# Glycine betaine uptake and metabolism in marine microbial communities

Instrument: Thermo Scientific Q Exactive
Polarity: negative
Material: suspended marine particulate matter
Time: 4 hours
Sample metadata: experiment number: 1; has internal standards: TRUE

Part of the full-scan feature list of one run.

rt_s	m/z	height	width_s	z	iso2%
358	95.0240	2.4e5	12	-	-
358	124.0506	2.2e5	13	-	-
358	162.0666	2.2e5	22	-	-
358	111.0553	2.1e5	24	-	-
358	99.0188	1.4e5	7	-	-
359	80.0106	1.6e5	50	-	-
360	114.9351	5.2e5	5	-	-
360	111.0189	2.5e5	20	-	-
360	61.0368	1.6e5	9	-	-
361	112.9845	1.0e5	14	-	-
362	102.0549	1.1e5	8	-	-
362	140.9646	9.7e4	8	-	-
362	194.9053	8.0e4	6	-	-
363	61.0270	3.3e5	15	-	-
363	114.0185	1.4e5	6	-	-
363	146.0239	1.1e5	17	-	-
364	114.9351	5.6e5	5	-	-
364	80.9156	1.0e5	9	-	-
364	103.9978	9.2e4	6	-	-
365	243.0624	1.3e5	19	-	-
365	121.0509	6.2e5	4	-	-
365	159.0669	4.8e5	6	-	-
365	148.0508	4.5e5	6	-	-
365	134.0351	4.3e5	5	-	-
365	92.0242	4.3e5	5	-	-
365	163.0618	4.2e5	8	-	-
365	147.0668	4.0e5	6	-	-
365	123.0554	3.8e5	6	-	-
365	146.0716	3.6e5	6	-	-
365	122.0349	3.3e5	4	-	-
365	90.0086	3.3e5	5	-	-
365	172.0622	3.3e5	10	-	-
365	144.0559	3.2e5	4	-	-
365	213.0887	2.8e5	15	-	-
365	175.0618	2.2e5	6	-	-
367	228.0181	2.2e5	27	-	-
367	157.0115	1.2e5	5	-	-
367	99.9247	9.7e4	5	-	-
368	89.0232	3.5e5	45	-	-
369	60.9788	2.3e5	24	-	-
369	146.9651	1.1e5	8	-	-
370	61.9911	1.4e5	10	-	-
371	60.9668	3.0e5	18	-	-
371	311.1692	1.4e5	20	-	-
372	61.0169	2.5e5	26	-	-
373	138.0664	1.7e5	16	-	-
373	60.9739	1.3e5	6	-	-
373	103.9979	1.1e5	14	-	-
373	102.0549	1.1e5	15	-	-
374	116.9334	3.2e5	184	-	-
376	82.0287	3.8e5	6	-	-
376	228.0132	2.0e5	16	-	-
376	63.9995	1.4e5	6	-	-
377	61.0079	1.5e5	7	-	-
378	114.9351	5.7e5	13	-	-
378	325.1846	1.4e5	27	-	-
379	228.0171	1.4e5	9	-	-
379	92.0494	1.3e5	20	-	-
380	65.0133	5.3e5	16	-	-
380	92.0243	4.2e5	9	-	-
380	111.0553	3.4e5	7	-	-
380	134.0350	3.1e5	17	-	-
380	133.0510	2.3e5	6	-	-
380	152.0015	1.8e5	30	-	-
380	114.0186	1.8e5	14	-	-
380	107.0240	1.8e5	6	-	-
380	177.0774	1.3e5	9	-	-
380	175.0618	1.2e5	12	-	-
380	123.4855	7.3e4	7	-	-
381	60.7634	1.3e5	11	-	-
382	96.0556	1.2e5	7	-	-
382	125.8987	8.4e4	5	-	-
383	216.0249	1.4e5	14	-	-
384	154.0866	1.3e5	56	-	-
385	560.8766	1.4e5	28	-	-
385	146.0238	1.3e5	18	-	-
387	193.0502	2.1e5	87	-	-
388	194.9053	2.3e5	7	-	-
388	239.1401	1.5e5	123	-	-
389	114.9351	5.6e5	10	-	-
389	61.0064	2.1e5	13	-	-
389	166.9568	1.2e5	34	-	-
389	112.9981	9.9e4	8	-	-
389	140.9645	9.8e4	5	-	-
390	80.9156	1.2e5	17	-	-
391	237.1244	5.3e5	170	-	-
391	101.0596	2.1e5	71	-	-
391	105.9348	1.1e5	6	-	-
392	61.0269	3.4e5	38	-	-
393	228.9317	2.8e5	37	-	-
394	82.0398	6.0e5	4	-	-
394	65.0133	6.0e5	5	-	-
394	92.0242	4.8e5	7	-	-
394	105.0447	3.9e5	7	-	-
394	131.0353	3.7e5	4	-	-
394	81.0446	3.2e5	4	-	-
394	111.0553	2.5e5	7	-	-
394	124.0506	2.3e5	9	-	-
394	96.0556	2.0e5	6	-	-
394	99.0188	1.9e5	9	-	-
394	95.0240	1.8e5	6	-	-
394	157.0512	1.7e5	16	-	-
394	110.0349	1.4e5	24	-	-
395	228.0152	1.4e5	15	-	-
395	65.9972	1.3e5	11	-	-
396	63.9995	1.4e5	4	-	-
396	294.1793	1.1e5	10	-	-
397	325.1849	1.0e5	13	-	-
398	146.9651	1.4e5	42	-	-
400	122.9665	2.0e5	44	-	-
400	294.9038	1.4e5	35	-	-
402	188.9389	3.2e5	24	-	-
404	61.0025	3.8e5	17	-	-
404	194.9054	1.2e5	9	-	-
405	102.0549	9.5e4	7	-	-
406	228.0116	2.1e5	27	-	-
406	180.9574	1.8e5	64	-	-
408	114.9351	5.9e5	17	-	-
408	99.0188	1.7e5	18	-	-
408	112.9981	1.3e5	13	-	-
409	162.9593	2.6e5	64	-	-
409	246.9301	1.5e5	14	-	-
410	60.9668	2.7e5	12	-	-
410	164.0710	1.9e5	16	-	-
410	131.0353	1.9e5	5	-	-
410	129.0912	1.3e5	82	-	-
410	112.9846	1.0e5	8	-	-
411	61.0169	3.3e5	21	-	-
412	82.0286	4.4e5	4	-	-
412	157.0512	2.3e5	8	-	-
412	124.0506	1.8e5	12	-	-
412	95.0239	1.6e5	24	-	-
414	61.0263	2.6e5	8	-	-
414	63.9995	1.6e5	17	-	-
416	130.0401	3.8e5	6	-	-
416	60.9796	3.7e5	9	-	-
416	110.0349	2.6e5	12	-	-
416	107.0240	2.4e5	14	-	-
416	138.0663	2.4e5	18	-	-
416	114.0186	1.4e5	30	-	-
416	311.1691	1.2e5	9	-	-
416	227.2016	1.1e5	5	-	-
416	177.0776	1.0e5	10	-	-
418	60.9566	3.4e5	40	-	-
418	194.9053	1.3e5	17	-	-
419	114.9351	4.8e5	15	-	-
421	61.0270	3.2e5	36	-	-
421	157.0512	2.1e5	4	-	-
422	171.0668	3.6e5	6	-	-
422	186.0779	2.4e5	7	-	-
422	65.9972	2.0e5	12	-	-
422	189.0775	1.4e5	10	-	-
423	105.9348	1.1e5	8	-	-
423	336.3279	8.5e4	8	-	-
424	146.0239	1.2e5	23	-	-
426	272.9723	1.8e5	27	-	-
427	325.1846	8.9e4	5	-	-
428	165.0186	3.9e5	38	-	-
428	210.0591	2.7e5	22	-	-
428	209.9686	1.5e5	24	-	-
428	117.0183	7.0e4	6	-	-
429	146.9651	1.1e5	9	-	-
430	61.9981	1.8e5	6	-	-
430	164.0346	1.8e5	29	-	-
430	97.0396	9.2e4	7	-	-
431	61.0171	1.9e5	6	-	-
431	103.9978	1.2e5	9	-	-
432	186.9652	1.7e5	25	-	-
432	92.0494	1.3e5	23	-	-
434	228.0067	1.9e5	7	-	-
434	154.0868	1.1e5	23	-	-
435	114.9351	6.0e5	14	-	-
435	61.0040	2.5e5	18	-	-
437	117.0184	1.2e5	7	-	-
438	120.0557	6.2e5	4	-	-
438	130.0401	5.8e5	4	-	-
438	92.0242	5.4e5	9	-	-
438	121.0509	5.0e5	6	-	-
438	123.0554	4.9e5	4	-	-
438	171.0669	4.8e5	7	-	-
438	105.0447	4.8e5	8	-	-
438	118.0401	4.6e5	6	-	-
438	133.0510	4.6e5	6	-	-
438	148.0507	4.4e5	8	-	-
438	150.0664	4.3e5	11	-	-
438	163.0617	4.2e5	7	-	-
438	157.0512	4.1e5	5	-	-
438	81.0446	3.9e5	7	-	-
438	136.0506	3.4e5	10	-	-
438	131.0354	3.3e5	7	-	-
438	186.0780	3.2e5	19	-	-
438	110.0349	2.9e5	9	-	-
438	124.0506	2.8e5	15	-	-
438	111.0553	2.5e5	6	-	-
438	146.0715	2.4e5	9	-	-
438	146.9725	2.3e5	18	-	-
438	175.0619	2.2e5	17	-	-
438	252.9378	1.9e5	26	-	-
438	189.0776	1.8e5	8	-	-
438	173.0825	1.8e5	9	-	-
438	95.0239	1.7e5	12	-	-
438	114.0186	1.5e5	8	-	-
438	149.0459	1.4e5	8	-	-
438	311.1694	9.5e4	7	-	-
439	140.9647	1.4e5	54	-	-
439	246.9301	1.4e5	15	-	-
439	123.9010	2.1e5	38	-	-
439	79.9562	1.7e5	26	-	-
439	106.9797	1.6e5	26	-	-
440	68.0130	4.1e5	9	-	-
440	188.0926	1.0e5	8	-	-
441	204.9635	1.2e5	11	-	-
441	105.9348	1.2e5	13	-	-
442	114.9351	4.5e5	8	-	-
442	239.1400	1.1e5	15	-	-
443	126.9862	3.0e5	30	-	-
445	146.0238	1.2e5	7	-	-
445	208.0613	9.2e4	8	-	-
446	194.9055	1.0e5	8	-	-
447	60.9567	3.3e5	44	-	-
447	103.9978	1.6e5	15	-	-
447	154.0865	8.5e4	7	-	-
449	193.0501	1.1e5	12	-	-
450	111.0553	2.1e5	9	-	-
450	138.0664	2.0e5	8	-	-
450	80.0105	1.8e5	62	-	-
450	99.0188	1.7e5	10	-	-
450	96.0080	1.1e5	22	-	-
451	114.9351	4.2e5	5	-	-
453	299.6855	3.5e5	21	-	-
453	61.0270	2.9e5	12	-	-
453	60.9666	2.5e5	6	-	-
453	61.9989	1.8e5	10	-	-
453	110.0348	1.3e5	9	-	-
453	114.0186	1.1e5	7	-	-
454	286.7312	1.9e5	22	-	-
454	233.9135	8.3e4	5	-	-
454	214.0804	2.0e5	26	-	-
455	61.0021	4.9e5	5	-	-
455	235.9115	2.0e5	14	-	-
455	95.0239	1.8e5	9	-	-
457	237.9092	1.5e5	8	-	-
458	222.7646	3.4e5	43	-	-
458	61.0270	3.2e5	17	-	-
458	115.0390	1.0e5	6	-	-
459	179.8437	2.6e5	19	-	-
459	263.7397	2.0e5	13	-	-
460	265.7375	1.9e5	12	-	-
460	61.9914	1.5e5	7	-	-
460	284.7332	1.5e5	22	-	-
460	394.8178	1.3e5	10	-	-
460	87.0076	1.2e5	6	-	-
461	78.9120	2.4e5	10	-	-
462	260.7409	4.1e5	16	-	-
462	163.0617	2.9e5	4	-	-
462	96.9106	2.6e5	35	-	-
463	220.7667	1.7e5	27	-	-
463	205.9005	8.3e4	8	-	-
464	392.8198	2.7e5	20	-	-
464	137.9395	1.6e5	7	-	-
465	296.6889	3.2e5	9	-	-
465	298.6862	2.9e5	4	-	-
465	300.6839	2.5e5	11	-	-
465	390.8220	2.2e5	13	-	-
466	181.8416	2.4e5	27	-	-
466	228.0057	2.3e5	14	-	-
466	176.8490	1.6e5	13	-	-
466	162.8402	3.1e5	19	-	-
466	80.9097	2.8e5	11	-	-
466	133.0510	2.7e5	11	-	-
466	159.0668	2.2e5	7	-	-
466	61.0368	1.5e5	10	-	-
467	160.8422	5.1e5	25	-	-
467	283.1303	3.5e5	18	-	-
467	80.9217	2.9e5	18	-	-
467	121.0509	2.8e5	15	-	-
467	224.7627	2.7e5	30	-	-
467	301.8889	2.4e5	5	-	-
467	136.0506	2.4e5	12	-	-
467	303.8867	2.0e5	5	-	-
467	141.0005	1.1e5	22	-	-
468	111.0552	1.9e5	5	-	-
469	158.8442	3.5e5	19	-	-
469	221.8956	3.2e5	23	-	-
469	228.0078	2.2e5	21	-	-
469	130.0864	1.8e5	19	-	-
469	92.0494	1.4e5	14	-	-
469	100.0393	1.1e5	5	-	-
470	61.9982	2.5e5	9	-	-
470	223.8936	1.9e5	18	-	-
471	94.9126	2.7e5	16	-	-
471	362.6506	1.8e5	26	-	-
471	122.0349	1.5e5	6	-	-
471	114.0186	1.4e5	8	-	-
472	368.6478	2.4e5	21	-	-
473	219.8976	1.9e5	27	-	-
473	365.6500	1.8e5	10	-	-
473	218.8958	1.7e5	15	-	-
473	146.0239	1.1e5	7	-	-
474	114.9352	4.3e5	58	-	-
474	340.8476	2.3e5	12	-	-
474	370.6472	2.1e5	18	-	-
474	364.6487	2.0e5	24	-	-
474	171.8470	1.7e5	59	-	-
474	338.8495	1.6e5	13	-	-
474	342.8452	1.5e5	12	-	-
475	367.6484	1.9e5	22	-	-
475	101.0233	1.0e5	11	-	-
475	366.6477	2.0e5	26	-	-
475	80.0106	1.6e5	39	-	-
476	139.0156	2.3e5	15	-	-
476	303.8869	1.3e5	5	-	-
477	73.0283	2.5e5	70	-	-
478	60.9667	3.5e5	13	-	-
480	184.0853	3.0e5	17	-	-
480	178.0716	2.0e5	13	-	-
481	60.9567	3.3e5	76	-	-
481	61.0040	1.9e5	21	-	-
482	169.8489	4.5e5	53	-	-
482	159.0668	1.9e5	25	-	-
482	228.0028	1.9e5	17	-	-
483	307.6776	1.7e5	49	-	-
484	122.0845	2.6e5	15	-	-
484	123.5096	7.3e4	6	-	-
485	267.0739	1.1e5	12	-	-
486	167.8508	3.8e5	34	-	-
486	123.0554	2.9e5	21	-	-
486	61.0045	1.9e5	6	-	-
486	146.0715	1.1e5	12	-	-
487	91.0290	5.5e5	12	-	-
487	214.0803	1.9e5	48	-	-
487	198.0782	1.0e5	8	-	-
487	115.0391	9.8e4	5	-	-
488	134.0350	5.2e5	7	-	-
488	131.0353	4.7e5	12	-	-
488	82.0399	4.5e5	9	-	-
488	237.1244	4.1e5	6	-	-
488	136.0506	4.1e5	6	-	-
488	148.0507	3.9e5	12	-	-
488	118.0400	3.3e5	26	-	-
488	124.0506	3.2e5	7	-	-
488	65.0133	2.6e5	17	-	-
488	81.0446	2.4e5	21	-	-
488	95.0239	2.2e5	7	-	-
488	147.0667	2.1e5	12	-	-
488	298.6867	1.9e5	6	-	-
488	151.0618	1.8e5	28	-	-
488	175.0619	1.8e5	6	-	-
488	173.0824	1.7e5	10	-	-
488	111.0553	1.6e5	8	-	-
488	96.0080	1.5e5	10	-	-
488	189.0776	1.5e5	6	-	-
488	162.0666	1.3e5	9	-	-
488	129.0911	9.1e4	8	-	-
491	157.0511	3.8e5	20	-	-
491	150.0665	3.4e5	9	-	-
491	171.0669	2.7e5	22	-	-
491	138.0663	2.0e5	8	-	-
491	114.0186	1.9e5	10	-	-
491	111.0189	1.8e5	7	-	-
491	110.0348	1.7e5	10	-	-
493	304.6805	3.2e5	23	-	-
493	131.0834	1.7e5	18	-	-
496	141.0005	9.0e4	6	-	-
497	303.8869	1.6e5	18	-	-
498	337.9064	5.6e5	38	-	-
498	302.6826	2.1e5	59	-	-
498	117.0183	8.7e4	8	-	-
499	227.9997	1.4e5	6	-	-
499	306.6783	2.3e5	59	-	-
499	163.8958	1.6e5	14	-	-
500	308.6767	1.4e5	16	-	-
502	131.0354	3.6e5	4	-	-
502	159.0668	2.5e5	15	-	-
502	228.0047	2.1e5	10	-	-
502	63.9995	1.5e5	5	-	-
503	92.0494	1.1e5	12	-	-
504	90.9702	4.5e5	52	-	-
505	61.0168	2.4e5	22	-	-
506	61.0269	3.3e5	21	-	-
506	165.8937	1.4e5	21	-	-
506	103.9978	1.3e5	40	-	-
506	76.9902	1.2e5	13	-	-
507	180.9575	2.2e5	17	-	-
507	162.9592	1.6e5	17	-	-
508	112.9981	1.6e5	17	-	-
508	146.0238	1.4e5	8	-	-
508	301.8888	1.3e5	7	-	-
508	215.1286	1.2e5	7	-	-
509	82.0399	5.4e5	7	-	-
509	82.0286	3.5e5	7	-	-
509	136.0506	3.0e5	12	-	-
509	123.0553	2.6e5	24	-	-
509	81.0446	2.4e5	9	-	-
509	164.0345	1.9e5	74	-	-
509	162.0665	1.8e5	35	-	-
509	246.9299	1.5e5	14	-	-
510	102.0549	9.4e4	10	-	-
511	60.9667	3.2e5	14	-	-
511	60.9790	3.0e5	16	-	-
